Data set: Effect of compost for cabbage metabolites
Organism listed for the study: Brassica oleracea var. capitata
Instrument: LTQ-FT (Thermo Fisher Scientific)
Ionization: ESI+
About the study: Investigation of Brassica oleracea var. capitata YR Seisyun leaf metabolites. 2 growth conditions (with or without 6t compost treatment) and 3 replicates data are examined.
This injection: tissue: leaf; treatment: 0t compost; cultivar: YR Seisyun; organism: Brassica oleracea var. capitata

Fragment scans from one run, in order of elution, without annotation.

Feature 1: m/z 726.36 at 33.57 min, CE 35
dominant (50-100%):
609.28,627.47
major (20-50%):
466.41,613.46,614.32,628.37,685.53,708.44
minor (5-20%):
371.40,510.16,515.35,608.19,650.31,703.86

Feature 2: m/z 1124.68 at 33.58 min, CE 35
dominant (50-100%):
1065.63,1066.61
major (20-50%):
1105.70,1106.65
minor (5-20%):
994.56,995.62
trace (0-5%):
1096.71

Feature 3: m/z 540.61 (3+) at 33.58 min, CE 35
dominant (50-100%):
510.61,522.91,736.48
major (20-50%):
317.34,450.22,505.19,522.18,765.80
minor (5-20%):
326.13,361.58,377.97,446.56,480.98,540.48

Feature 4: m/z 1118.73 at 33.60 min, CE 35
dominant (50-100%):
956.37
major (20-50%):
794.03
minor (5-20%):
783.80,794.63,836.34,858.32,920.50,1064.48
trace (0-5%):
337.01,687.55,872.44

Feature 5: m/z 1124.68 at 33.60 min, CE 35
dominant (50-100%):
1065.66,1066.64
major (20-50%):
1105.64,1106.64
minor (5-20%):
994.59,995.61

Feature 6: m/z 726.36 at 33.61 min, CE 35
dominant (50-100%):
609.38,613.28,627.60,707.42
major (20-50%):
465.40,469.11,575.56,607.27,608.27,614.41,628.65,667.16,708.36
minor (5-20%):
679.26

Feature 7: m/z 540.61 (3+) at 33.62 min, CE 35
dominant (50-100%):
467.36,482.16,497.71,510.67,522.39,523.26
major (20-50%):
327.30,378.03,425.94,427.99,440.16,457.37,579.45,738.37

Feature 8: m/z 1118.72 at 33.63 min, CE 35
dominant (50-100%):
956.37
major (20-50%):
794.56
minor (5-20%):
705.64,793.87,836.72,920.33,938.44,1082.12,1082.79
trace (0-5%):
371.07,655.61,660.51,673.73,776.23

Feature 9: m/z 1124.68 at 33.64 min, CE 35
dominant (50-100%):
1065.71,1066.65
major (20-50%):
1105.68,1106.65
minor (5-20%):
994.64,995.71
trace (0-5%):
1038.67

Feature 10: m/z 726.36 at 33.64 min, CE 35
dominant (50-100%):
608.18,609.25,613.52,707.63
major (20-50%):
527.15,614.61,627.13,628.16,643.51,665.58,679.78,685.56,708.50
minor (5-20%):
446.44

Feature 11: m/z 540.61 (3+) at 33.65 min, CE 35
dominant (50-100%):
483.84,522.45,523.38
major (20-50%):
313.51,329.07,353.22,409.35,421.11,449.34,460.63,485.48,512.81,513.55,736.39

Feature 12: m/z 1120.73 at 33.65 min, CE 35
dominant (50-100%):
795.92,958.50,1093.75
major (20-50%):
651.51,794.24,811.08,863.16,990.12,1007.62,1010.51,1062.60
minor (5-20%):
394.41,811.92,1101.94

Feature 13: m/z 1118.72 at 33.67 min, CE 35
dominant (50-100%):
956.34
major (20-50%):
794.28
minor (5-20%):
836.63,902.17,1087.40
trace (0-5%):
706.91

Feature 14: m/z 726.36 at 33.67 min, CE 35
dominant (50-100%):
609.39
major (20-50%):
274.13,306.15,597.27,613.03,627.32
minor (5-20%):
459.17,501.17,534.46,592.07,613.74,685.06,702.63,707.31

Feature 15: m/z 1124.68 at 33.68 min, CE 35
dominant (50-100%):
1065.70,1066.64
major (20-50%):
1106.62
minor (5-20%):
994.65,995.71,1105.63
trace (0-5%):
1038.63

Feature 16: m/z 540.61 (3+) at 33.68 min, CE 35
dominant (50-100%):
522.14,523.06,736.41
major (20-50%):
220.28,285.71,310.04,368.95,466.42,476.32,482.52
minor (5-20%):
469.54,512.26,523.83,529.34

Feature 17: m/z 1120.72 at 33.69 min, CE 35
dominant (50-100%):
958.18
major (20-50%):
956.88,1093.62
minor (5-20%):
597.06,796.52,798.86,799.56,835.45,939.91,948.54,989.79,994.63,1007.65,1011.13

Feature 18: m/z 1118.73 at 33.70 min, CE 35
dominant (50-100%):
794.24,956.29
minor (5-20%):
546.19,705.44,776.31,902.19
trace (0-5%):
957.63

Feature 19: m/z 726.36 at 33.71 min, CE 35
dominant (50-100%):
608.44,609.34,613.56,627.49
major (20-50%):
291.42,465.41,628.12,634.82,639.21,670.32,703.18
minor (5-20%):
612.96,704.48,707.51

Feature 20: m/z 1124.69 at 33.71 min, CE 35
dominant (50-100%):
1065.66,1066.66
major (20-50%):
1106.61
minor (5-20%):
994.58,995.61,1105.65

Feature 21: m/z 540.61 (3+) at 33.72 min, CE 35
dominant (50-100%):
167.24,371.22,379.38,422.33,475.17,483.09,497.74,525.75,801.39
major (20-50%):
299.18,313.35,512.00,681.38,737.10

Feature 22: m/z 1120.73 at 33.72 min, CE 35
dominant (50-100%):
1007.59,1093.77
major (20-50%):
570.49,778.05,796.36,835.59,878.06,964.62,990.14,1010.58
minor (5-20%):
666.16,689.43,737.42,811.18

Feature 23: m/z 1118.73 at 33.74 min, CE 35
dominant (50-100%):
794.35,956.36
major (20-50%):
807.48,1082.52
minor (5-20%):
575.02,577.57,658.27,705.40,920.72,955.07,1002.45,1054.64,1087.06,1100.16

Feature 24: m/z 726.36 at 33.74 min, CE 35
dominant (50-100%):
608.60,613.38,627.49
major (20-50%):
263.32,371.19,501.37,546.33,591.33,609.35,628.48,670.29,685.67,707.39,708.33

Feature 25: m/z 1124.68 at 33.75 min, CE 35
dominant (50-100%):
1065.64,1066.62
major (20-50%):
1105.69,1106.65
minor (5-20%):
994.57,995.67
trace (0-5%):
1038.71,1096.63

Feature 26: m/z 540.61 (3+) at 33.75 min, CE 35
dominant (50-100%):
359.91,482.82,522.48,524.42
major (20-50%):
189.10,225.27,250.93,297.31,512.15
minor (5-20%):
283.05,327.07,331.26,340.65,442.22

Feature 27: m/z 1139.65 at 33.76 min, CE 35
dominant (50-100%):
1081.60
major (20-50%):
1121.59
trace (0-5%):
1010.58

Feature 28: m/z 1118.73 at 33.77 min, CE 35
dominant (50-100%):
655.36,794.44,810.48,892.56,956.45
major (20-50%):
440.25,673.03,749.19,867.14,902.66,1082.43,1100.22
minor (5-20%):
862.06,900.41

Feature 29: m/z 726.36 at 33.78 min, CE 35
dominant (50-100%):
608.51,609.40,613.51,627.40
major (20-50%):
487.33,685.37,708.35
minor (5-20%):
220.12,399.14,465.41,501.24,584.51,585.46,689.94

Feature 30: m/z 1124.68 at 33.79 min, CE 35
dominant (50-100%):
1065.68,1066.65
major (20-50%):
1105.66,1106.66
minor (5-20%):
994.58,995.60

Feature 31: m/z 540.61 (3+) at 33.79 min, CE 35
dominant (50-100%):
327.14,499.13,509.29,510.95,512.33,522.66,563.18,736.60
major (20-50%):
309.45,378.09,408.19,436.10,437.39,508.62

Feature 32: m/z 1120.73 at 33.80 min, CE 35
dominant (50-100%):
989.58,1007.65,1010.73,1093.78
major (20-50%):
651.39,765.77,796.27,879.76,894.55,957.09,958.49,990.47,1002.72
minor (5-20%):
822.63

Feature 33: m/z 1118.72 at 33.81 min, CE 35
dominant (50-100%):
794.33,956.19
major (20-50%):
1100.55
minor (5-20%):
448.07,629.40,682.34,704.79,818.42,924.61,970.16,1054.28,1059.84,1074.51,1082.44

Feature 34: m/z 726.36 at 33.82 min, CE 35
dominant (50-100%):
609.44,613.31,627.24,708.21
major (20-50%):
493.15,533.84,563.29,608.19,614.51,627.96
minor (5-20%):
231.37,267.99,413.28,679.64

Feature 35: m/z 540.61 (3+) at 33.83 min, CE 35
dominant (50-100%):
522.90
major (20-50%):
452.89,497.83
minor (5-20%):
165.23,221.34,245.78,327.11,407.27,469.37,487.41,496.21,524.10,532.23,793.27

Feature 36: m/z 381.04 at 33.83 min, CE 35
dominant (50-100%):
312.93
major (20-50%):
311.93

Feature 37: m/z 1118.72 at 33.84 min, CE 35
dominant (50-100%):
794.34,956.48
major (20-50%):
472.38,485.27,876.62,1020.73,1064.39
minor (5-20%):
688.69,793.04,902.43,955.22,1069.34,1085.22,1100.86

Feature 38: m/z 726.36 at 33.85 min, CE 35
dominant (50-100%):
608.25,609.22,613.41,627.35,708.49
major (20-50%):
403.39,455.35,463.18,628.33,681.48
minor (5-20%):
260.10,458.18,460.32,597.40

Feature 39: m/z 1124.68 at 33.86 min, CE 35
dominant (50-100%):
1065.64,1066.67
major (20-50%):
1106.61
minor (5-20%):
994.56,995.61,1105.65
trace (0-5%):
1038.64

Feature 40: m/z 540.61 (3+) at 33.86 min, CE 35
dominant (50-100%):
308.18,327.38,403.22,405.30,441.19,447.04,497.80,522.20
major (20-50%):
329.04,331.04,453.86,471.90,482.66,523.30

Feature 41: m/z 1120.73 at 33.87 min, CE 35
dominant (50-100%):
990.04,1007.47,1093.38
major (20-50%):
570.51,638.58,651.98,654.57,675.95,811.44,836.81,863.53,878.75,976.93,1072.59

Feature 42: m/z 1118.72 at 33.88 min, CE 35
dominant (50-100%):
776.44,956.23,1100.50
major (20-50%):
744.23,847.52,884.32,1043.89,1086.00
minor (5-20%):
548.28,705.04,793.99,1064.47

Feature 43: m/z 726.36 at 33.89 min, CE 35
dominant (50-100%):
608.18,609.21,627.34,628.44
major (20-50%):
474.30,586.43,613.53,708.85
minor (5-20%):
423.96,445.32,662.30,703.53,707.42,709.55

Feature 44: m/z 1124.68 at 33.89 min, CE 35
dominant (50-100%):
1065.73,1066.63
major (20-50%):
1105.70,1106.76
minor (5-20%):
994.60,995.64

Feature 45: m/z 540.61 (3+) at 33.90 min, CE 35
dominant (50-100%):
243.22,460.75,476.07,498.41,523.44
major (20-50%):
361.31,372.12,453.34,469.67,483.02,497.69,510.25,524.55,736.42

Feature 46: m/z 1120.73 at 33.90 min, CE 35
dominant (50-100%):
879.47,912.41,994.77,1093.81,1102.40
major (20-50%):
705.62,762.80,768.83,798.04,838.33,863.64,890.02,989.84,1077.40

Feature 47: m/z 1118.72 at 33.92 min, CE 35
dominant (50-100%):
388.44,765.17,793.50,836.16,906.64,956.57,964.12,1099.98
major (20-50%):
501.45,667.07,735.57,862.09,908.22,923.97

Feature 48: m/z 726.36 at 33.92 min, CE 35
dominant (50-100%):
609.29,613.48,627.39,685.52
major (20-50%):
595.93,608.34,628.41
minor (5-20%):
482.16,639.34,665.67,680.27,703.50,707.52,708.37

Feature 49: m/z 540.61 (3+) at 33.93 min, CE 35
dominant (50-100%):
404.57,408.39,412.33,419.78,422.55,441.08,466.34,523.19,736.42,872.34
major (20-50%):
340.54,440.25,496.30,522.09

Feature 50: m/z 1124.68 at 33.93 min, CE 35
dominant (50-100%):
1065.69,1066.64
major (20-50%):
1105.69,1106.66
minor (5-20%):
994.61,995.63
trace (0-5%):
1038.72,1095.62,1096.64

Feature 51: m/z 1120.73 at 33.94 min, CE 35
dominant (50-100%):
1007.82,1093.61
major (20-50%):
605.40,654.53,665.82,678.58,739.51,863.35,878.14,879.33,948.08,964.85,989.45,990.19

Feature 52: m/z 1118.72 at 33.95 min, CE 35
dominant (50-100%):
662.70,794.26,956.27,1081.90,1100.52
major (20-50%):
408.05,1012.69,1015.33,1086.97,1091.84
minor (5-20%):
372.47,564.05,686.35,818.39

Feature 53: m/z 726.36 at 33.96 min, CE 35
dominant (50-100%):
608.48,613.33,708.11
major (20-50%):
472.28,474.08,556.80,627.39,628.52,685.52,707.18,716.58
minor (5-20%):
401.33,596.71,633.04

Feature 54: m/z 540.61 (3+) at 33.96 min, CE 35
dominant (50-100%):
423.05,472.02,497.40,521.71,540.33,555.30,736.25
major (20-50%):
345.27,348.27,364.33,469.75,490.93,523.25,527.14

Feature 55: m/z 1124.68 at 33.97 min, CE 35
dominant (50-100%):
1065.69,1066.64
major (20-50%):
1105.66,1106.63
minor (5-20%):
994.58,995.70

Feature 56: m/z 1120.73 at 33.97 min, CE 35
dominant (50-100%):
796.48,989.72,1007.56,1093.20
major (20-50%):
376.08,863.56,878.27,889.84,912.57,920.31,943.11,948.47,1002.72,1023.44

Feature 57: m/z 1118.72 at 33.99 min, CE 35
dominant (50-100%):
605.69,956.48
major (20-50%):
793.78
minor (5-20%):
681.06

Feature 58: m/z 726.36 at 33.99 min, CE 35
dominant (50-100%):
608.30,609.29,613.38,627.43,707.28
major (20-50%):
477.20,666.18,682.50,708.21
minor (5-20%):
437.32,625.62,628.41,685.55,695.54

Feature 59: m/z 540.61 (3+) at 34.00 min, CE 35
dominant (50-100%):
504.20,528.63,736.41
major (20-50%):
327.21,335.95,408.37,441.28,492.36,509.97,512.59,522.21
minor (5-20%):
328.13,341.13,728.32

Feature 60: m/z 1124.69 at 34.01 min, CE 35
dominant (50-100%):
1065.70,1066.65
major (20-50%):
1105.71,1106.68
minor (5-20%):
994.62,995.66

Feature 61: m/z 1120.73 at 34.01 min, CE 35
dominant (50-100%):
863.66,946.20,990.05,1093.57,1102.12
major (20-50%):
765.24,766.70,796.59,842.67,877.82,890.06,957.54,1007.69,1010.81

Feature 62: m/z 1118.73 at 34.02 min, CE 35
dominant (50-100%):
500.88,956.34,1060.04
major (20-50%):
582.74,872.25,938.26,1100.70
minor (5-20%):
835.66

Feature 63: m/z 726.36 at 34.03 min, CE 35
dominant (50-100%):
608.28,609.36,613.38,627.70,707.44,708.41
major (20-50%):
445.22,614.60,627.08,628.57,690.29,700.38
minor (5-20%):
580.42,688.91

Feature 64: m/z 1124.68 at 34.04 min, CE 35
dominant (50-100%):
1065.63,1066.60
major (20-50%):
1106.65
minor (5-20%):
994.65,995.60,1105.61
trace (0-5%):
1038.68

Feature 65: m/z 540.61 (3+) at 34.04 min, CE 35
dominant (50-100%):
522.23
major (20-50%):
172.17,365.52,449.10,784.67
minor (5-20%):
326.49,379.32,410.04,486.37,490.47,491.22,517.31,522.91,954.99

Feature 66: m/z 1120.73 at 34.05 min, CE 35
dominant (50-100%):
890.02,1093.77
major (20-50%):
651.61,657.33,878.83,892.34,964.91,989.95,994.41,1010.41,1077.55,1102.92
minor (5-20%):
545.91,879.67

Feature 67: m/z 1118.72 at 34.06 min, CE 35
dominant (50-100%):
956.51,957.74,1073.22
major (20-50%):
687.74,763.71,788.43,793.54,930.16
minor (5-20%):
673.48,794.33,809.38,1084.47

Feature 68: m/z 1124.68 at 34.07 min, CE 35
dominant (50-100%):
1065.68,1066.65
major (20-50%):
1106.65
minor (5-20%):
994.58,995.61,1105.68

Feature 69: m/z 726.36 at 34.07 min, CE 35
dominant (50-100%):
608.27,609.29,613.50,627.52,628.46,707.34
major (20-50%):
263.54,332.28,528.56,548.82,553.45,626.33,685.45,708.30

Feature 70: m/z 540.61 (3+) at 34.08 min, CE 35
dominant (50-100%):
419.26,452.94,523.23
major (20-50%):
291.40,455.74,494.20,498.84,499.69,507.66,521.19,522.29,540.76,736.55
minor (5-20%):
377.88

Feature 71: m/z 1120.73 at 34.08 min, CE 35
dominant (50-100%):
990.22,1010.63,1093.74
major (20-50%):
654.21,777.94,973.65,1007.69,1046.79
minor (5-20%):
400.47,506.21,764.12,810.86,862.31,995.15

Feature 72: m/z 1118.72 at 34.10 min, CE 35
dominant (50-100%):
324.44,956.28,1082.30,1100.71
major (20-50%):
1072.31

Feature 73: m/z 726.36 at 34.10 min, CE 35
dominant (50-100%):
609.30,613.54,627.52,707.37
major (20-50%):
608.20,703.06
minor (5-20%):
262.31,415.41,431.14,445.26,546.31,555.41,595.45,708.28

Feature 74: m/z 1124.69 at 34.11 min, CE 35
dominant (50-100%):
1066.63
major (20-50%):
1065.65,1106.75
minor (5-20%):
995.71,1105.77
trace (0-5%):
1038.65,1096.81

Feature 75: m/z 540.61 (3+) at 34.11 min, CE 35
dominant (50-100%):
168.10,327.38,329.22,375.11,407.06,415.00,448.14,467.33,482.53,486.25,489.62,523.53,568.93,680.00

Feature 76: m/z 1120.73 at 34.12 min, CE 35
dominant (50-100%):
990.32,1007.84,1010.74,1093.64
major (20-50%):
651.33,765.61,784.49,879.51,922.57,925.66,994.70,1077.56
minor (5-20%):
835.56,1002.27

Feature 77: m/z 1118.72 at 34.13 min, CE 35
dominant (50-100%):
485.51,763.19,794.28,864.44,893.91,905.46,954.54
major (20-50%):
312.16,974.60,1003.48,1024.34,1032.17
minor (5-20%):
857.40,956.48

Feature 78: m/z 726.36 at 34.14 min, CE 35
dominant (50-100%):
608.36,609.55,613.46,614.47,627.37,707.44
major (20-50%):
441.19,454.64,563.47,596.51,615.44,669.26,685.74,708.55

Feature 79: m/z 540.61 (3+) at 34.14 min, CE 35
dominant (50-100%):
180.24,419.05,462.88,522.09
major (20-50%):
259.09,311.51,324.30,326.93,432.27,462.00,496.59,512.78,523.22,813.35

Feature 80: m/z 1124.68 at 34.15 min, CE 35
dominant (50-100%):
1065.67,1066.64
major (20-50%):
1106.68
minor (5-20%):
994.59,995.62,1105.72
trace (0-5%):
1038.58

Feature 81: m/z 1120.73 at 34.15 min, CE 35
dominant (50-100%):
879.47,990.11,1007.62,1036.92,1093.59
major (20-50%):
661.54,810.55,890.10,964.47,971.60,1077.73
minor (5-20%):
796.37,1010.65,1102.06

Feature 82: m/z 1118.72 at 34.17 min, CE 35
dominant (50-100%):
373.18,438.22,682.68,704.77,764.44,794.34
major (20-50%):
371.07,639.35,790.72,956.81

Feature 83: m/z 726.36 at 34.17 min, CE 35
dominant (50-100%):
608.22,609.49,613.13,627.27
major (20-50%):
680.33,685.56,707.48
minor (5-20%):
336.22,365.59,418.41,458.42,566.26,613.81,693.83

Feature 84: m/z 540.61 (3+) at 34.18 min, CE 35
dominant (50-100%):
396.27,468.89,509.55,522.32
major (20-50%):
239.10,327.18,409.50,412.15,420.26,440.14,442.42,471.08,736.23
minor (5-20%):
484.92

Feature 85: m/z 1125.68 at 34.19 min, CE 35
dominant (50-100%):
1066.72,1067.65
major (20-50%):
1106.63
minor (5-20%):
995.73,1066.06,1107.65
trace (0-5%):
996.75,1096.65

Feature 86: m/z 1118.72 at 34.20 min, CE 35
dominant (50-100%):
845.67,956.41,973.68
major (20-50%):
666.10,682.33,746.54,794.63,809.64,876.34,881.48,890.00,920.76,1086.58
minor (5-20%):
707.65

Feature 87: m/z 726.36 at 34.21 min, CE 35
dominant (50-100%):
609.24,613.34,627.27
major (20-50%):
534.46,608.37,628.32,646.60,685.34,706.96
minor (5-20%):
303.42,487.00,535.32,556.57,707.64

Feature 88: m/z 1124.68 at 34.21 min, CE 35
dominant (50-100%):
1065.68,1066.66
major (20-50%):
1106.70
minor (5-20%):
995.58,1105.79
trace (0-5%):
994.57

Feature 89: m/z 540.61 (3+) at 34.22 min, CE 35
dominant (50-100%):
483.06,485.99,671.53,736.35
major (20-50%):
287.41,360.25,378.15,391.31,470.20,471.95,483.87,491.36,512.30,626.35

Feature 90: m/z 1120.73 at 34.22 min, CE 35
dominant (50-100%):
1093.59
major (20-50%):
670.59,785.42,833.13,863.70,879.59,940.55,964.69,1007.90,1010.70,1066.60,1077.93,1102.83
minor (5-20%):
1022.34

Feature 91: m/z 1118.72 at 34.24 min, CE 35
dominant (50-100%):
1100.14
major (20-50%):
486.43,724.74
minor (5-20%):
793.05,1054.11
